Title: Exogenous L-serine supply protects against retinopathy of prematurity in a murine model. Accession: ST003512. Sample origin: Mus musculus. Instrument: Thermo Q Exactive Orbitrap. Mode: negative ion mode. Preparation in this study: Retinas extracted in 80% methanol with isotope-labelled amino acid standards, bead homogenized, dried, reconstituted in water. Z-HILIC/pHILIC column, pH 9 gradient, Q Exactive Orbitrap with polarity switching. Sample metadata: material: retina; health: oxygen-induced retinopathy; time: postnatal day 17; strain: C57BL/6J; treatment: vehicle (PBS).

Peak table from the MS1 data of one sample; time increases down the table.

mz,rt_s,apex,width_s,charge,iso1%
197.9657,400,1.7e4,28,-,-
218.0448,400,1.4e4,8,-,-
106.0201,401,1.0e5,5,-,-
94.9628,401,2.3e4,13,-,-
339.0489,401,1.6e4,17,-,-
203.0671,401,1.6e4,32,-,-
244.1189,401,1.6e4,11,-,-
254.1146,401,1.5e4,9,-,-
112.0154,401,1.4e4,9,-,-
153.0290,401,1.2e4,15,-,-
106.0596,402,9.5e4,6,-,-
265.0429,402,7.4e4,18,-,-
110.0233,402,5.4e4,18,-,-
495.1160,402,3.8e4,13,-,-
94.9962,402,2.6e4,8,-,-
509.1125,402,2.4e4,11,-,-
309.1112,402,2.2e4,22,-,-
396.0703,402,1.7e4,15,-,-
134.8633,402,1.7e4,40,-,-
226.0912,402,1.2e4,20,-,-
555.2366,403,8.7e4,19,-,-
541.2210,403,3.8e4,18,1,37
146.0459,403,2.0e4,11,-,-
410.1222,403,1.6e4,14,-,-
130.0494,405,3.9e4,20,-,-
111.0394,405,3.8e4,18,-,-
110.9970,405,3.7e4,15,-,-
72.9918,405,1.9e4,16,-,-
140.0337,405,1.5e4,14,-,-
84.5697,405,1.3e4,10,-,-
569.2522,406,8.3e4,18,1,30
583.2678,406,6.0e4,16,1,34
381.0051,406,4.8e4,12,-,-
135.0297,406,3.1e4,5,-,-
196.8653,407,3.7e4,49,-,-
281.0347,407,3.2e4,15,-,-
556.2401,407,2.8e4,14,-,-
303.0277,407,2.2e4,14,-,-
205.8657,407,1.5e4,12,-,-
425.0119,407,1.5e4,16,-,-
127.8958,407,1.4e4,37,-,-
132.8663,408,2.6e4,43,-,-
137.9851,408,1.5e4,28,-,-
166.0494,408,1.4e4,14,-,-
169.0161,408,1.3e4,10,-,-
305.0353,408,1.2e4,15,-,-
205.8310,411,1.4e4,16,-,-
341.0785,411,1.3e4,5,-,-
158.0807,412,1.8e4,15,-,-
135.0377,412,1.8e4,7,-,-
107.0599,412,1.4e4,10,-,-
162.0406,412,1.2e4,37,-,-
118.9919,412,1.2e4,19,-,-
89.2549,413,2.0e4,5,-,-
212.8333,413,1.3e4,41,-,-
328.0438,415,2.9e4,14,-,-
230.0669,415,2.1e4,16,-,-
155.9453,415,2.0e4,17,-,-
207.0105,415,1.5e4,9,-,-
905.9533,415,1.4e4,10,-,-
86.1886,415,1.4e4,10,-,-
235.0724,415,1.2e4,35,-,-
106.0591,416,1.1e5,32,-,-
120.0188,416,6.1e4,72,-,-
223.0380,416,4.8e4,22,-,-
269.1143,416,3.7e4,19,-,-
78.3695,416,3.0e4,7,-,-
171.1375,416,2.3e4,13,-,-
249.0881,416,2.2e4,28,-,-
208.0614,416,1.9e4,31,-,-
69.8783,416,1.9e4,17,-,-
203.8329,416,1.4e4,24,-,-
132.0307,416,1.2e4,24,-,-
154.0605,417,8.0e4,19,-,-
200.0563,417,4.8e4,10,-,-
170.0456,417,4.7e4,8,-,-
113.0342,417,4.7e4,18,-,-
194.9383,417,3.6e4,12,-,-
226.0720,417,3.3e4,7,-,-
206.0668,417,2.8e4,12,-,-
259.0933,417,2.8e4,7,-,-
292.8903,417,2.7e4,27,-,-
212.0564,417,2.5e4,5,-,-
179.0923,417,2.3e4,19,-,-
88.4737,417,2.3e4,10,-,-
115.0191,417,2.1e4,7,-,-
99.0073,417,2.1e4,20,-,-
683.4776,417,2.0e4,7,-,-
202.1080,417,1.6e4,8,-,-
790.5365,417,1.4e4,16,-,-
126.0545,417,1.3e4,9,-,-
88.7927,419,5.2e4,7,-,-
177.0387,419,5.0e4,9,-,-
205.1080,419,2.9e4,9,-,-
69.9052,419,2.6e4,17,-,-
222.0103,419,2.1e4,9,-,-
121.7797,419,1.9e4,15,-,-
79.5608,419,1.8e4,12,-,-
78.3720,419,1.8e4,22,-,-
211.0803,419,1.8e4,14,-,-
